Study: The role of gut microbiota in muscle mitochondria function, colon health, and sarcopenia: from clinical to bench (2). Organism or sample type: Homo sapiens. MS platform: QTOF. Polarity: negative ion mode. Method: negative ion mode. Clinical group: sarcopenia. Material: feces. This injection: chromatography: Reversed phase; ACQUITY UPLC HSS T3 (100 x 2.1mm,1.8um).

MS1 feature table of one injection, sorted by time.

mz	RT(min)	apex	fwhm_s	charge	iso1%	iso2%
520.326	6.88	6.7e2	4	-	-	-
389.268	6.88	3.4e2	2	-	-	-
203.832	6.88	3.2e2	15	-	-	-
470.274	6.89	1.1e3	3	1	33	-
155.144	6.89	6.3e2	41	-	-	-
197.905	6.89	6.1e2	57	-	-	-
437.290	6.89	4.9e2	3	-	-	-
210.949	6.89	4.8e2	55	-	-	-
421.256	6.90	3.0e2	4	-	-	-
311.186	6.90	1.3e3	3	-	-	-
421.222	6.90	5.2e2	3	-	-	-
469.225	6.91	8.8e2	13	1	33	-
491.299	6.91	6.1e2	19	-	-	-
282.150	6.91	4.9e2	2	-	-	-
172.884	6.91	3.7e2	17	-	-	-
225.926	6.92	1.3e3	90	-	-	-
211.946	6.92	4.8e2	48	-	-	-
145.864	6.92	3.4e2	6	-	-	-
364.938	6.92	3.3e2	6	-	-	-
270.974	6.92	2.9e2	4	-	-	-
391.284	6.93	9.4e2	10	-	-	-
521.346	6.93	4.9e2	56	-	-	-
187.134	6.93	3.8e2	3	-	-	-
479.300	6.94	7.6e2	5	-	-	-
498.281	6.94	6.8e2	3	-	-	-
581.276	6.95	6.4e2	7	-	-	-
511.301	6.95	8.1e2	4	-	-	-
533.383	6.96	1.1e3	3	-	-	-
297.149	6.96	8.1e2	3	-	-	-
360.145	6.96	7.3e2	3	-	-	-
509.339	6.96	4.2e2	3	-	-	-
317.175	6.97	8.8e2	3	-	-	-
290.135	6.97	5.9e2	7	-	-	-
465.317	6.97	4.9e2	3	-	-	-
529.866	6.97	3.1e2	19	-	-	-
449.254	6.97	2.5e2	3	-	-	-
146.966	6.98	1.3e3	105	-	-	-
493.306	6.98	5.7e2	6	-	-	-
377.232	6.98	5.4e2	3	-	-	-
225.111	6.99	1.1e3	3	-	-	-
175.051	6.99	1.1e3	3	-	-	-
467.298	6.99	8.2e2	42	-	-	-
301.097	6.99	7.4e2	3	-	-	-
304.071	6.99	4.1e2	2	-	-	-
553.319	6.99	4.1e2	5	-	-	-
317.150	6.99	3.6e2	9	-	-	-
552.106	6.99	6.2e2	3	-	-	-
550.109	6.99	6.1e2	3	-	-	-
425.246	6.99	5.9e2	4	-	-	-
393.276	6.99	4.2e2	50	-	-	-
515.301	6.99	3.7e2	12	-	-	-
197.963	6.99	2.8e2	3	-	-	-
399.219	7.00	4.9e2	3	-	-	-
319.165	7.01	3.9e2	11	-	-	-
241.793	7.02	4.9e2	40	-	-	-
551.301	7.02	2.8e2	3	-	-	-
257.175	7.03	1.1e3	3	-	-	-
441.240	7.03	4.0e2	2	-	-	-
216.880	7.04	6.2e2	49	-	-	-
497.345	7.04	3.4e2	4	-	-	-
680.400	7.04	9.0e2	3	1	38	-
498.288	7.04	5.9e2	6	-	-	-
495.366	7.04	5.7e2	2	-	-	-
375.217	7.04	5.2e2	3	-	-	-
100.926	7.04	3.9e2	6	-	-	-
653.380	7.04	3.8e2	2	-	-	-
493.291	7.05	4.9e2	4	-	-	-
471.324	7.05	4.5e2	4	-	-	-
510.311	7.05	3.4e2	4	-	-	-
385.238	7.05	3.2e2	2	-	-	-
410.230	7.06	4.5e2	5	-	-	-
427.261	7.07	1.0e3	3	-	-	-
553.322	7.07	3.3e2	4	-	-	-
172.884	7.07	3.2e2	7	-	-	-
481.278	7.07	3.2e2	7	-	-	-
485.305	7.08	6.7e2	8	-	-	-
145.865	7.08	2.9e2	4	-	-	-
449.325	7.09	1.2e3	4	1	26	-
512.324	7.09	7.3e2	9	-	-	-
470.275	7.09	3.9e2	3	-	-	-
485.220	7.09	4.8e2	4	-	-	-
613.297	7.09	4.5e2	3	-	-	-
433.294	7.10	5.9e2	2	-	-	-
676.293	7.10	5.4e2	8	-	-	-
537.339	7.10	4.6e2	24	-	-	-
623.305	7.10	4.3e2	7	-	-	-
653.289	7.10	3.6e2	3	-	-	-
134.869	7.10	3.5e2	7	-	-	-
689.291	7.11	6.3e2	8	-	-	-
487.311	7.11	3.2e2	5	-	-	-
634.887	7.11	3.0e2	4	-	-	-
499.917	7.11	2.9e2	5	-	-	-
678.309	7.12	1.0e3	7	1	38	-
671.290	7.12	6.0e2	9	1	59	-
687.284	7.12	4.3e2	7	-	-	-
707.322	7.12	3.7e2	5	-	-	-
547.327	7.12	3.5e2	7	-	-	-
754.171	7.12	3.3e2	5	-	-	-
495.367	7.13	5.4e2	7	-	-	-
486.316	7.14	6.2e2	2	-	-	-
514.337	7.14	3.1e2	6	-	-	-
673.306	7.14	1.0e3	7	1	38	-
680.324	7.14	7.0e2	4	-	-	-
384.176	7.14	3.8e2	3	-	-	-
758.182	7.14	2.8e2	2	-	-	-
327.217	7.14	2.5e2	3	-	-	-
617.329	7.15	8.9e2	4	1	36	-
693.314	7.15	7.7e2	3	-	-	-
289.155	7.15	4.5e2	5	-	-	-
485.123	7.15	4.1e2	2	-	-	-
437.253	7.15	3.3e2	30	-	-	-
695.273	7.16	9.8e2	4	1	53	-
530.331	7.16	6.9e2	4	-	-	-
625.321	7.16	6.1e2	6	-	-	-
756.177	7.16	4.2e2	4	-	-	-
643.332	7.16	4.0e2	2	-	-	-
641.316	7.16	3.9e2	6	-	-	-
691.300	7.17	9.4e2	7	1	40	-
356.170	7.17	8.5e2	4	-	-	-
615.314	7.18	1.1e3	8	1	35	-
693.258	7.18	1.1e3	7	1	57	-
513.339	7.18	4.6e2	57	-	-	-
157.863	7.18	3.0e2	5	-	-	-
236.105	7.18	2.8e2	2	-	-	-
513.288	7.19	1.2e3	5	1	42	-
507.295	7.19	2.5e2	3	-	-	-
439.268	7.19	6.4e2	23	-	-	-
691.245	7.19	3.7e2	8	-	-	-
155.865	7.20	1.2e3	10	-	-	-
223.134	7.20	8.8e2	3	-	-	-
613.298	7.20	6.6e2	3	-	-	-
471.324	7.20	6.5e2	6	-	-	-
652.296	7.20	5.7e2	4	-	-	-
161.914	7.20	4.2e2	6	-	-	-
692.255	7.20	3.4e2	2	-	-	-
539.357	7.21	8.7e2	10	1	39	-
509.308	7.21	7.2e2	19	1	46	-
423.274	7.21	5.7e2	23	-	-	-
393.227	7.21	4.8e2	17	-	-	-
541.371	7.21	3.7e2	4	-	-	-
653.291	7.21	3.4e2	3	-	-	-
665.342	7.21	3.1e2	2	-	-	-
485.256	7.22	1.1e3	4	-	-	-
554.107	7.22	5.7e2	3	-	-	-
132.900	7.22	3.0e2	3	-	-	-
474.246	7.23	1.4e3	3	1	25	-
447.227	7.23	7.4e2	3	-	-	-
571.178	7.23	5.5e2	3	-	-	-
801.526	7.23	5.3e2	2	-	-	-
193.816	7.23	4.5e2	23	-	-	-
364.938	7.23	4.0e2	21	-	-	-
509.216	7.23	3.6e2	4	-	-	-
550.231	7.23	3.4e2	3	-	-	-
529.867	7.23	3.3e2	14	-	-	-
257.173	7.23	2.6e2	4	-	-	-
471.271	7.24	8.6e2	4	-	-	-
547.257	7.24	3.6e2	4	-	-	-
395.242	7.24	2.8e2	5	-	-	-
407.280	7.24	5.4e2	2	-	-	-
424.097	7.24	4.9e2	3	-	-	-
465.291	7.24	4.3e2	11	-	-	-
537.229	7.24	3.1e2	4	-	-	-
470.274	7.24	2.8e2	2	-	-	-
425.289	7.25	3.5e2	17	-	-	-
551.303	7.25	2.9e2	4	-	-	-
511.271	7.26	2.7e2	5	-	-	-
482.285	7.27	8.8e2	3	-	-	-
145.864	7.27	3.8e2	14	-	-	-
768.862	7.27	3.0e2	11	-	-	-
198.907	7.29	4.2e2	13	-	-	-
225.926	7.29	1.2e3	13	-	-	-
245.895	7.29	8.1e2	11	-	-	-
694.378	7.29	4.7e2	16	-	-	-
449.289	7.30	1.2e3	3	1	29	-
173.013	7.30	3.7e2	9	-	-	-
222.829	7.30	3.4e2	11	-	-	-
452.264	7.31	8.2e2	3	-	-	-
211.946	7.31	5.4e2	10	-	-	-
172.884	7.31	4.8e2	13	-	-	-
381.171	7.31	4.4e2	6	-	-	-
195.933	7.32	6.5e2	11	-	-	-
210.949	7.32	5.8e2	10	-	-	-
477.319	7.32	4.2e2	10	-	-	-
141.017	7.33	8.7e2	13	-	-	-
192.958	7.33	8.7e2	11	-	-	-
450.321	7.33	6.9e2	3	-	-	-
426.278	7.33	5.4e2	3	-	-	-
214.152	7.34	3.1e2	4	-	-	-
101.002	7.34	2.8e2	4	-	-	-
319.190	7.34	7.0e2	3	-	-	-
194.928	7.34	4.9e2	11	-	-	-
321.206	7.35	1.2e3	3	-	-	-
445.294	7.35	4.9e2	4	-	-	-
634.888	7.35	2.8e2	12	-	-	-
451.305	7.36	7.0e2	5	-	-	-
387.253	7.36	6.0e2	6	-	-	-
510.308	7.37	3.4e2	6	-	-	-
199.902	7.37	2.8e2	6	-	-	-
479.335	7.38	7.7e2	4	-	-	-
395.242	7.38	3.3e2	8	-	-	-
270.974	7.38	2.7e2	3	-	-	-
222.952	7.39	1.1e3	13	-	-	-
447.310	7.39	6.2e2	7	-	-	-
455.267	7.40	8.7e2	2	-	-	-
533.285	7.40	4.8e2	3	-	-	-
515.300	7.40	2.9e2	8	-	-	-
465.317	7.41	1.2e3	5	-	-	-
528.315	7.41	4.2e2	4	-	-	-
554.346	7.44	7.8e2	3	1	55	-
494.318	7.44	2.6e2	2	-	-	-
197.963	7.44	3.8e2	27	-	-	-
449.242	7.45	1.3e3	5	1	31	47
805.556	7.45	8.5e2	3	1	60	-
491.209	7.45	7.9e2	4	-	-	-
555.222	7.45	5.5e2	3	-	-	-
485.309	7.45	4.7e2	9	-	-	-
884.517	7.45	3.9e2	2	-	-	-
607.456	7.45	3.3e2	3	-	-	-
519.331	7.45	3.2e2	8	-	-	-
558.326	7.45	2.9e2	7	-	-	-
423.273	7.45	2.8e2	4	-	-	-
537.339	7.45	2.4e2	2	-	-	-
473.287	7.46	1.1e3	10	1	30	-
487.271	7.46	7.3e2	9	1	37	-
511.233	7.46	6.7e2	9	-	-	-
477.320	7.46	3.4e2	10	-	-	-
399.183	7.46	3.4e2	3	-	-	-
634.888	7.46	3.2e2	8	-	-	-
552.248	7.47	4.6e2	4	-	-	-
493.351	7.48	4.4e2	6	-	-	-
132.900	7.48	3.4e2	5	-	-	-
491.299	7.48	3.0e2	6	-	-	-
587.321	7.49	3.2e2	7	-	-	-
194.927	7.49	3.5e2	3	-	-	-
364.938	7.50	4.0e2	22	-	-	-
172.883	7.50	3.0e2	2	-	-	-
198.907	7.51	3.3e2	3	-	-	-
284.931	7.53	2.5e2	6	-	-	-
573.194	7.53	5.5e2	9	-	-	-
496.334	7.53	5.0e2	27	-	-	-
549.273	7.53	4.3e2	9	-	-	-
805.557	7.54	9.1e2	3	1	53	-
556.120	7.54	5.9e2	4	-	-	-
518.145	7.54	5.6e2	3	-	-	-
539.245	7.54	3.8e2	9	-	-	-
450.247	7.54	3.4e2	2	-	-	-
768.861	7.54	3.0e2	15	-	-	-
516.148	7.55	7.9e2	4	-	-	-
499.916	7.55	4.2e2	11	-	-	-
512.284	7.55	4.1e2	9	-	-	-
552.248	7.55	3.8e2	3	-	-	-
513.286	7.55	2.6e2	2	-	-	-
137.892	7.56	3.5e2	9	-	-	-
766.534	7.57	6.8e2	2	1	58	-
436.335	7.58	1.1e3	4	-	-	-
434.265	7.58	1.1e3	3	-	-	-
387.253	7.58	9.5e2	3	-	-	-
565.282	7.58	4.9e2	13	-	-	-
515.301	7.58	3.5e2	3	-	-	-
483.241	7.58	3.1e2	6	-	-	-
526.158	7.58	1.1e3	3	1	27	37
488.237	7.58	8.9e2	3	-	-	-
395.279	7.59	8.7e2	3	-	-	-
201.025	7.59	6.4e2	8	-	-	-
195.139	7.59	5.8e2	3	-	-	-
185.154	7.59	3.4e2	3	-	-	-
194.928	7.59	2.9e2	3	-	-	-
493.351	7.60	6.2e2	2	-	-	-
232.059	7.60	4.3e2	15	-	-	-
441.284	7.61	8.3e2	7	-	-	-
265.180	7.61	6.2e2	2	-	-	-
241.180	7.61	3.5e2	22	-	-	-
471.271	7.62	8.4e2	4	-	-	-
451.302	7.62	7.7e2	9	-	-	-
169.160	7.62	5.6e2	45	-	-	-
222.830	7.62	3.2e2	5	-	-	-
567.298	7.62	3.1e2	7	-	-	-
447.227	7.63	1.3e3	5	-	-	-
469.310	7.63	7.8e2	9	-	-	-
509.219	7.63	7.0e2	6	-	-	-
529.184	7.63	3.2e2	4	-	-	-
419.243	7.63	3.2e2	3	-	-	-
277.769	7.63	3.0e2	7	-	-	-
170.888	7.63	8.7e2	7	-	-	-
475.249	7.63	8.1e2	5	-	-	-
465.292	7.63	6.4e2	14	-	-	-
823.606	7.63	3.7e2	2	-	-	-
551.303	7.63	3.2e2	8	-	-	-
161.914	7.64	1.4e3	4	-	-	-
550.109	7.64	1.3e3	5	1	33	91
216.880	7.64	1.3e3	6	-	-	-
487.199	7.64	1.1e3	3	-	-	-
497.346	7.64	7.5e2	12	-	-	-
172.884	7.64	6.6e2	7	-	-	-
521.346	7.64	5.8e2	6	-	-	-
513.339	7.64	5.4e2	8	-	-	-
485.310	7.64	4.7e2	4	-	-	-
817.498	7.64	4.7e2	2	-	-	-
554.104	7.64	4.6e2	5	-	-	-
141.868	7.64	4.6e2	5	-	-	-
515.303	7.64	4.5e2	2	-	-	-
537.229	7.64	3.9e2	4	-	-	-
519.330	7.64	3.8e2	13	-	-	-
479.336	7.64	3.5e2	6	-	-	-
525.378	7.64	3.2e2	3	-	-	-
421.258	7.64	2.8e2	5	-	-	-
555.333	7.64	2.7e2	3	-	-	-
571.178	7.65	9.3e2	5	1	38	50
541.371	7.65	3.7e2	9	-	-	-
543.333	7.65	3.2e2	5	-	-	-
145.865	7.66	4.8e2	27	-	-	-
509.306	7.66	3.7e2	8	-	-	-
97.932	7.66	3.7e2	4	-	-	-
491.299	7.66	3.6e2	14	-	-	-
537.334	7.66	3.5e2	3	-	-	-
279.767	7.66	3.2e2	3	-	-	-
218.876	7.67	9.3e2	6	-	-	-
471.241	7.67	7.5e2	6	-	-	-
117.020	7.67	4.5e2	38	-	-	-
880.485	7.67	4.2e2	4	-	-	-
558.326	7.67	3.5e2	5	-	-	-
634.888	7.67	2.9e2	5	-	-	-
539.304	7.67	2.5e2	3	-	-	-
574.171	7.68	8.6e2	2	-	-	-
553.206	7.68	5.3e2	5	-	-	-
448.231	7.68	4.3e2	5	-	-	-
137.892	7.68	4.1e2	26	-	-	-
512.326	7.68	4.0e2	6	-	-	-
485.256	7.68	9.4e2	7	1	41	-
243.790	7.68	5.7e2	39	-	-	-
550.230	7.68	3.7e2	3	-	-	-
955.968	7.69	4.7e2	337	-	-	-
471.283	7.70	1.3e3	3	-	-	-
255.821	7.70	1.2e3	35	-	-	-
498.306	7.71	1.3e3	3	1	47	-
473.285	7.71	5.2e2	4	-	-	-
525.323	7.71	2.9e2	3	-	-	-
770.861	7.71	2.8e2	6	-	-	-
449.172	7.72	1.2e3	3	-	-	-
495.364	7.72	3.6e2	5	-	-	-
59.015	7.73	8.0e2	9	-	-	-
547.362	7.73	7.2e2	19	1	43	-
451.170	7.73	5.0e2	2	-	-	-
313.238	7.73	1.3e3	5	-	-	-
471.326	7.73	4.0e2	7	-	-	-
211.000	7.73	2.4e2	3	-	-	-
437.341	7.74	1.1e3	3	1	25	-
499.329	7.74	9.9e2	3	1	48	-
215.165	7.74	3.6e2	6	-	-	-
293.176	7.74	3.5e2	4	-	-	-
523.317	7.75	6.6e2	13	-	-	-
473.320	7.75	4.3e2	2	-	-	-
499.272	7.75	4.0e2	3	-	-	-
494.295	7.76	2.6e2	4	-	-	-
779.542	7.77	2.9e2	2	-	-	-
507.202	7.77	2.9e2	2	-	-	-
469.256	7.78	8.5e2	4	-	-	-
550.092	7.78	8.3e2	4	-	-	-
465.296	7.78	4.2e2	13	-	-	-
538.338	7.78	3.5e2	4	-	-	-
193.815	7.78	3.0e2	10	-	-	-
485.287	7.78	2.8e2	3	-	-	-
493.354	7.78	1.2e3	8	-	-	-
548.094	7.78	8.6e2	4	-	-	-
493.315	7.78	5.4e2	5	-	-	-
496.301	7.78	5.4e2	3	-	-	-
493.293	7.78	5.3e2	22	-	-	-
569.163	7.78	5.2e2	3	-	-	-
447.210	7.78	3.4e2	2	-	-	-
545.241	7.78	3.3e2	2	-	-	-
548.216	7.78	2.7e2	3	-	-	-
472.230	7.79	1.3e3	4	-	-	-
483.240	7.79	9.1e2	4	-	-	-
445.212	7.79	6.9e2	4	-	-	-
494.360	7.79	6.9e2	4	-	-	-
510.306	7.79	6.9e2	6	-	-	-
551.190	7.79	3.6e2	3	-	-	-
537.338	7.79	3.4e2	7	-	-	-
97.932	7.79	2.9e2	5	-	-	-
447.274	7.80	6.8e2	4	-	-	-
483.287	7.80	6.8e2	6	-	-	-
277.771	7.80	3.6e2	3	-	-	-
545.314	7.80	3.1e2	3	-	-	-
539.355	7.81	3.4e2	18	-	-	-
222.829	7.81	3.2e2	8	-	-	-
535.213	7.81	3.0e2	3	-	-	-
232.058	7.81	2.7e2	3	-	-	-
497.294	7.82	5.0e2	8	-	-	-
405.264	7.82	2.9e2	3	-	-	-
349.214	7.83	3.7e2	2	-	-	-
194.928	7.83	3.3e2	31	-	-	-
768.859	7.85	3.2e2	2	-	-	-
564.316	7.86	6.3e2	25	-	-	-
350.236	7.87	6.2e2	3	-	-	-
471.272	7.87	5.7e2	4	-	-	-
550.109	7.87	5.4e2	3	-	-	-
552.107	7.87	4.2e2	2	-	-	-
447.226	7.87	4.0e2	3	-	-	-
173.013	7.87	3.3e2	5	-	-	-
650.865	7.87	2.4e2	7	-	-	-
